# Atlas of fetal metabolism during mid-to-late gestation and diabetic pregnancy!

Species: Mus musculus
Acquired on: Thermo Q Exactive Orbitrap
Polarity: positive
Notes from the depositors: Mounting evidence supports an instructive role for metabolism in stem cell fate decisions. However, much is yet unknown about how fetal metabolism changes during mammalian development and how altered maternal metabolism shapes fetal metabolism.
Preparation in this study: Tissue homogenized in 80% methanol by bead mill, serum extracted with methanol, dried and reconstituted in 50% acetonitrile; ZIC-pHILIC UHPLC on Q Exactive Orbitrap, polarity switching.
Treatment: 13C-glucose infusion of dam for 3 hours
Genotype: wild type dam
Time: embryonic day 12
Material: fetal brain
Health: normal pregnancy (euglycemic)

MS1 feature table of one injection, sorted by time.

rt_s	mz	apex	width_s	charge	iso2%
581	286.0276	1.3e4	16	-	-
581	128.0702	1.2e4	42	-	-
581	468.2413	1.2e4	510	-	-
581	158.0958	1.0e4	42	-	-
584	277.1016	1.2e5	16	-	-
584	551.9499	6.5e4	35	1	18
584	744.0791	5.8e4	19	1	-
584	567.9668	2.7e4	32	-	-
584	188.0910	1.0e4	169	-	-
584	202.1431	1.0e4	45	-	-
584	173.1358	9.5e3	22	-	-
587	212.0617	1.7e5	65	-	-
587	212.1248	1.1e5	19	-	-
587	276.1943	5.3e4	609	-	-
587	290.1443	4.7e4	19	-	-
587	221.1482	3.0e4	33	-	-
587	649.9275	2.3e4	32	-	-
587	141.1128	2.2e4	887	-	-
587	567.9282	1.9e4	22	-	-
587	156.0554	1.7e4	48	-	-
587	145.0966	1.7e4	58	-	-
587	184.0972	1.5e4	22	-	-
587	284.0209	1.4e4	16	-	-
587	351.0670	1.3e4	19	-	-
587	229.1983	1.2e4	84	-	-
587	198.1227	9.7e3	185	-	-
590	131.1174	1.9e5	29	1	-
590	276.1540	1.6e5	29	1	-
590	212.0124	1.2e5	35	-	-
590	529.9843	8.5e4	16	-	-
590	133.1241	7.1e4	29	-	-
590	156.0244	1.6e4	58	-	-
590	386.2296	1.5e4	22	-	-
590	292.0080	1.5e4	13	-	-
590	360.1382	1.2e4	13	-	-
590	200.1636	8.9e3	29	-	-
593	631.1673	2.0e5	16	1	-
593	350.1538	8.2e4	16	-	-
593	336.1382	7.4e4	16	-	-
593	516.1830	4.8e4	16	-	-
593	488.1617	4.2e4	16	-	-
593	287.0859	2.9e4	16	-	-
593	655.1666	1.6e4	13	-	-
593	446.1148	1.2e4	13	-	-
593	176.9608	1.1e4	16	-	-
593	134.0806	1.1e4	36	-	-
597	475.2010	1.1e5	20	1	-
597	142.9475	5.2e4	23	-	-
597	290.0967	3.9e4	26	-	-
597	265.0548	3.3e4	29	-	-
597	186.9995	3.0e4	26	-	-
597	322.1225	1.7e4	16	-	-
597	284.1952	1.5e4	191	-	-
597	164.9293	1.4e4	13	-	-
600	343.0519	1.6e5	23	1	5
600	538.1650	1.3e5	17	1	-
600	404.0233	1.1e5	20	1	-
600	340.0789	9.0e4	20	-	-
600	192.0495	6.1e4	17	-	-
600	342.2003	3.2e4	127	-	-
600	395.0847	3.1e4	17	-	-
600	366.1487	3.1e4	17	-	-
600	332.0360	2.3e4	13	-	-
600	190.0094	1.9e4	23	-	-
600	332.0519	1.2e4	36	-	-
600	240.9239	1.0e4	13	-	-
603	214.0099	5.4e4	13	-	-
603	231.0364	5.2e4	20	-	-
603	262.1381	3.1e4	20	-	-
603	247.0926	1.4e4	43	-	-
603	353.1124	1.4e4	42	-	-
603	206.0544	1.3e4	49	-	-
603	95.0604	1.3e4	512	-	-
603	250.1791	9.3e3	20	-	-
607	212.1754	9.7e4	20	-	-
607	147.1122	8.8e4	23	-	-
607	308.5869	7.6e4	13	-	-
607	238.0367	7.2e4	16	-	-
607	399.1426	7.0e4	27	-	-
607	252.1428	6.5e4	619	-	-
607	617.1573	6.4e4	17	-	-
607	212.0149	5.7e4	16	-	-
607	146.1646	4.9e4	20	-	-
607	74.0968	3.5e4	39	-	-
607	828.2529	2.8e4	55	-	-
607	612.9749	2.6e4	13	-	-
607	291.0811	2.4e4	13	-	-
607	193.1326	2.3e4	173	-	-
607	261.1198	2.3e4	33	-	-
607	571.5633	2.0e4	16	2	-
607	754.1739	1.5e4	16	-	-
607	439.2086	1.5e4	62	-	-
607	877.6393	1.5e4	13	-	-
607	218.1490	1.4e4	33	-	-
607	143.1173	1.2e4	23	-	-
607	282.2200	1.2e4	160	-	-
607	383.2023	1.2e4	17	-	-
607	128.1066	9.6e3	49	-	-
607	354.2830	9.1e3	81	-	-
607	167.1059	9.0e3	160	-	-
610	669.0754	1.3e5	20	1	49
610	250.0497	1.2e5	26	1	-
610	919.2307	6.2e4	13	2	-
610	651.1096	5.6e4	23	1	30
610	824.2429	5.3e4	20	-	-
610	930.2207	5.0e4	13	2	-
610	484.1138	4.1e4	13	-	-
610	70.5704	3.0e4	20	-	-
610	176.0910	2.7e4	140	-	-
610	968.2173	2.3e4	13	-	-
610	153.2873	2.3e4	17	-	-
610	632.1300	1.9e4	13	-	-
610	184.0641	1.9e4	36	-	-
610	941.2079	1.6e4	13	-	-
610	624.1410	1.4e4	13	-	-
610	274.1749	1.3e4	20	-	-
610	749.0757	1.2e4	20	-	-
610	170.1281	1.2e4	111	-	-
610	187.0956	1.2e4	59	-	-
610	200.1273	1.1e4	192	-	-
610	279.1001	1.1e4	73	-	-
610	118.0998	1.1e4	227	-	-
610	150.0577	1.1e4	46	-	-
610	117.0738	1.0e4	39	-	-
610	274.2724	1.0e4	30	-	-
610	100.0393	8.9e3	36	-	-
610	306.1796	8.8e3	83	-	-
613	537.0962	1.1e5	16	2	-
613	746.0943	1.1e5	16	1	-
613	277.1015	1.0e5	16	-	-
613	213.0934	8.9e4	17	-	-
613	613.1763	7.5e4	20	-	-
613	590.0863	6.4e4	20	-	-
613	657.1206	4.4e4	23	1	-
613	355.0169	4.0e4	16	-	-
613	980.2087	1.7e4	13	-	-
613	225.1221	1.3e4	138	-	-
613	171.0876	1.2e4	109	-	-
613	183.1009	1.1e4	500	-	-
613	284.0514	1.0e4	17	-	-
613	373.5511	9.6e3	13	-	-
616	612.1243	1.2e5	16	-	-
616	382.1985	6.2e4	33	-	-
616	203.1818	3.6e4	33	-	-
616	556.1349	3.5e4	13	-	-
616	188.1148	2.7e4	13	-	-
616	203.1392	2.7e4	23	-	-
616	203.1578	2.1e4	16	-	-
616	755.0875	1.5e4	13	-	-
616	372.0434	1.4e4	16	-	-
616	240.1695	9.9e3	108	-	-
616	189.1225	9.0e3	136	-	-
616	201.1587	8.6e3	29	-	-
620	733.1049	8.8e4	16	1	-
620	104.0944	8.5e4	10	-	-
620	273.1465	8.3e4	23	-	-
620	104.1180	7.5e4	16	-	-
620	204.1466	4.9e4	23	-	-
620	245.0756	3.6e4	13	-	-
620	301.1507	3.3e4	16	-	-
620	467.9941	2.3e4	23	-	-
620	300.1902	1.5e4	33	-	-
620	104.0591	1.3e4	166	-	-
623	104.0783	7.1e4	13	-	-
623	104.1348	6.0e4	30	-	-
623	203.1191	3.1e4	23	-	-
623	104.0984	1.2e4	30	-	-
626	248.0751	1.2e5	20	1	-
626	104.0956	1.2e5	20	-	-
626	142.9379	9.4e4	16	-	-
626	104.1106	8.6e4	23	-	-
626	104.1201	7.9e4	13	-	-
626	249.0704	6.7e4	20	-	-
626	137.9826	4.4e4	16	-	-
626	212.1377	3.3e4	56	-	-
626	257.9309	3.0e4	13	-	-
626	262.8865	2.8e4	13	-	-
626	104.1116	2.6e4	16	-	-
626	106.1110	2.5e4	23	-	-
626	133.0272	2.2e4	13	-	-
626	164.9198	2.0e4	16	-	-
626	176.9607	2.0e4	16	-	-
626	183.9644	2.0e4	13	-	-
626	104.1127	1.9e4	13	-	-
626	244.0223	1.8e4	16	-	-
626	351.1378	1.6e4	13	-	-
626	259.9999	1.4e4	16	-	-
626	290.0707	1.1e4	26	-	-
626	397.1001	1.1e4	16	-	-
626	340.0261	9.6e3	13	-	-
629	104.1098	7.8e4	20	-	-
629	104.0795	6.7e4	13	-	-
629	104.1032	5.7e4	27	-	-
629	105.1131	2.5e4	30	-	-
629	529.9841	1.7e4	46	-	-
629	104.1138	1.6e4	23	-	-
629	397.1629	1.1e4	30	-	-
633	104.1186	9.2e4	20	-	-
633	621.9366	3.1e4	17	1	-
636	523.9690	1.6e5	23	1	14
636	506.9555	1.6e5	30	1	14
636	212.0580	1.3e5	17	-	-
636	507.0163	1.1e5	23	1	16
636	506.9414	1.0e5	20	1	15
636	104.0945	6.1e4	23	-	-
636	117.1020	5.4e4	30	-	-
636	487.9828	4.0e4	20	-	-
636	489.9899	3.4e4	20	-	-
636	541.9795	2.9e4	23	-	-
636	990.9130	2.0e4	17	1	-
636	526.9782	2.0e4	20	-	-
636	561.9662	1.9e4	23	-	-
636	97.0278	1.2e4	17	-	-
636	449.0459	1.2e4	20	-	-
636	422.0337	1.2e4	27	-	-
636	262.1423	1.2e4	253	-	-
636	527.9813	1.2e4	17	-	-
636	511.9731	1.2e4	23	-	-
636	510.9688	9.7e3	13	-	-
636	264.0525	9.7e3	36	-	-
636	218.1011	8.7e3	27	-	-
636	330.2005	7.5e3	116	-	-
636	216.1586	7.0e3	23	-	-
639	444.0292	1.7e5	23	1	10
639	505.0096	1.2e5	23	-	-
639	506.0130	7.1e4	23	-	-
639	564.9954	6.1e4	23	1	25
639	265.1104	5.7e4	36	1	-
639	524.9528	3.7e4	23	-	-
639	563.9464	3.7e4	27	-	-
639	212.1201	3.1e4	33	-	-
639	528.9400	3.0e4	33	-	-
639	550.9790	2.8e4	23	-	-
639	552.9860	2.6e4	20	1	-
639	569.9507	2.4e4	27	-	-
639	488.9863	2.2e4	23	-	-
639	310.0068	1.9e4	17	-	-
639	551.9822	1.8e4	20	-	-
639	509.9669	1.6e4	27	-	-
639	604.9165	1.6e4	23	-	-
639	466.0110	1.6e4	27	-	-
639	447.0391	1.4e4	20	-	-
639	528.9854	1.3e4	20	-	-
639	626.9004	1.2e4	27	-	-
639	528.9219	1.0e4	23	-	-
639	415.2089	9.8e3	107	-	-
639	519.0262	9.7e3	13	-	-
639	116.1064	9.5e3	54	-	-
639	566.9210	8.7e3	13	-	-
639	502.0378	8.5e3	13	-	-
639	175.1070	6.8e3	20	-	-
643	212.0677	2.2e5	17	-	-
643	211.0634	1.9e5	20	-	-
643	213.0699	7.9e4	20	-	-
643	193.0335	5.1e4	20	-	-
643	250.0368	3.9e4	43	1	-
643	214.0734	3.5e4	17	-	-
643	298.0583	3.0e4	16	-	-
643	256.0288	2.9e4	23	-	-
643	147.0281	2.6e4	17	-	-
643	224.0754	2.3e4	20	-	-
643	606.0807	2.0e4	17	-	-
643	698.9666	1.8e4	17	-	-
643	175.0231	1.8e4	13	-	-
643	612.1015	1.6e4	13	-	-
643	238.0910	1.5e4	30	-	-
643	194.0367	1.4e4	17	-	-
643	609.0902	1.3e4	13	-	-
643	205.1288	1.3e4	23	-	-
643	297.0994	1.2e4	13	-	-
643	522.9302	1.2e4	20	-	-
643	257.0322	1.2e4	13	-	-
643	252.0433	1.2e4	47	-	-
643	258.0355	1.1e4	16	-	-
643	226.0819	8.1e3	13	-	-
646	217.0218	1.9e5	23	-	-
646	216.0184	1.7e5	23	-	-
646	264.0700	9.7e4	20	1	-
646	230.9891	8.3e4	23	-	-
646	297.0552	7.6e4	23	-	-
646	218.0251	6.9e4	23	-	-
646	296.0961	3.3e4	20	-	-
646	368.0390	3.2e4	27	-	-
646	219.0288	3.1e4	20	-	-
646	299.0616	3.0e4	20	-	-
646	232.9959	2.9e4	23	-	-
646	236.9971	2.7e4	41	1	-
646	231.9920	2.7e4	23	-	-
646	286.0518	2.2e4	16	-	-
646	374.0590	1.8e4	13	-	-
646	385.0656	1.5e4	16	-	-
646	278.0106	1.3e4	33	-	-
646	300.0647	1.3e4	20	-	-
646	274.0392	1.3e4	20	-	-
646	298.1027	1.2e4	13	-	-
646	233.9989	1.2e4	13	-	-
646	270.1797	1.2e4	54	-	-
646	299.0526	1.2e4	16	-	-
646	137.1319	1.1e4	140	-	-
646	371.0493	1.0e4	13	-	-
646	151.0859	7.8e3	126	-	-
646	154.0855	6.5e3	37	-	-
649	202.1430	9.0e3	153	-	-
649	157.0278	8.8e3	113	-	-
653	212.1771	6.5e4	54	-	-
653	341.0014	6.1e4	27	1	28
653	212.0736	4.3e4	41	-	-
653	347.0214	3.7e4	27	-	-
653	344.0115	2.0e4	30	-	-
653	362.9831	1.8e4	55	-	-
653	404.0230	8.8e3	20	-	-
653	81.0450	6.6e3	90	-	-
656	505.9576	8.3e4	27	-	-
656	546.9843	4.8e4	27	1	-
656	505.9721	4.0e4	24	-	-
656	322.9909	1.6e4	24	-	-
656	486.9990	1.5e4	20	-	-
656	369.0034	1.2e4	31	-	-
656	501.0159	1.1e4	17	-	-
659	522.9849	4.3e4	27	-	-
659	409.1543	3.7e4	14	-	-
659	212.1349	3.4e4	44	-	-
659	344.0471	3.4e4	14	-	-
659	212.1167	3.3e4	47	-	-
659	243.1362	2.2e4	133	-	-
659	489.0060	1.2e4	27	-	-
659	562.9624	1.0e4	20	-	-
659	112.0504	1.0e4	153	-	-
659	157.0732	7.6e3	62	-	-
659	625.9166	7.6e3	20	-	-
659	331.0005	6.6e3	73	-	-
659	150.0260	6.4e3	42	-	-
663	328.0732	1.6e5	17	1	-
663	306.0738	1.0e5	17	-	-
663	539.1604	3.8e4	14	-	-
663	263.0858	3.4e4	14	-	-
663	134.1170	3.2e4	24	-	-
663	527.9375	2.6e4	34	-	-
663	175.1433	2.5e4	27	-	-
663	603.9325	1.1e4	20	-	-
663	543.9162	8.6e3	14	-	-
663	372.0337	7.5e3	17	-	-
666	212.1254	6.5e4	41	-	-
666	257.1510	3.1e4	103	-	-
666	298.1857	1.8e4	34	-	-
666	438.1806	1.6e4	14	-	-
666	133.0886	1.2e4	14	-	-
666	402.2246	1.2e4	21	-	-
666	286.1997	7.3e3	70	-	-
666	529.9396	7.0e3	27	-	-
666	249.1949	6.1e3	42	-	-
666	400.1450	6.1e3	45	-	-
666	153.1267	6.0e3	42	-	-
666	141.0652	5.9e3	17	-	-
666	198.0064	5.8e3	77	-	-
670	344.1829	8.7e4	24	1	-
670	424.0996	5.2e4	17	1	-
670	133.1123	3.7e4	24	-	-
670	133.0925	2.9e4	17	-	-
670	133.0551	2.8e4	35	-	-
670	133.0908	2.7e4	17	-	-
670	163.1069	2.1e4	31	-	-
670	70.0655	1.7e4	14	-	-
670	116.0835	1.2e4	17	-	-
670	446.0815	1.1e4	14	-	-
670	177.0860	1.1e4	24	-	-
670	116.0661	7.5e3	17	-	-
670	198.9423	7.3e3	24	-	-
670	201.1226	5.5e3	70	-	-
673	155.0783	7.7e4	24	-	-
673	136.1066	3.7e4	24	-	-
673	177.0602	2.2e4	28	-	-
673	137.1099	1.4e4	28	-	-
673	195.0583	1.0e4	17	-	-
673	214.6455	7.3e3	18	-	-
673	551.9504	7.1e3	31	-	-
673	119.0804	7.1e3	14	-	-
673	265.0546	6.8e3	27	-	-
673	141.1016	5.7e3	28	-	-
677	133.0796	5.2e4	28	-	-
677	70.0655	1.6e4	14	-	-
677	214.1789	6.3e3	59	-	-
677	260.0092	6.2e3	77	-	-
680	235.1633	1.8e4	25	-	-
680	332.0519	1.0e4	87	-	-
680	354.0339	9.7e3	70	-	-
680	239.9311	8.3e3	56	-	-
680	178.9854	5.9e3	38	-	-
680	161.0914	5.5e3	42	-	-
680	118.0903	5.4e3	60	-	-
680	144.1377	5.3e3	42	-	-
683	142.9475	7.8e4	87	-	-
683	100.1121	6.2e4	53	-	-
683	203.0056	2.8e4	90	-	-
683	158.9213	1.1e4	80	-	-
683	262.9057	8.5e3	53	-	-
683	240.9238	7.6e3	56	-	-
683	274.1747	7.4e3	18	-	-
683	185.9895	5.5e3	21	-	-
687	369.2475	1.0e5	32	1	-
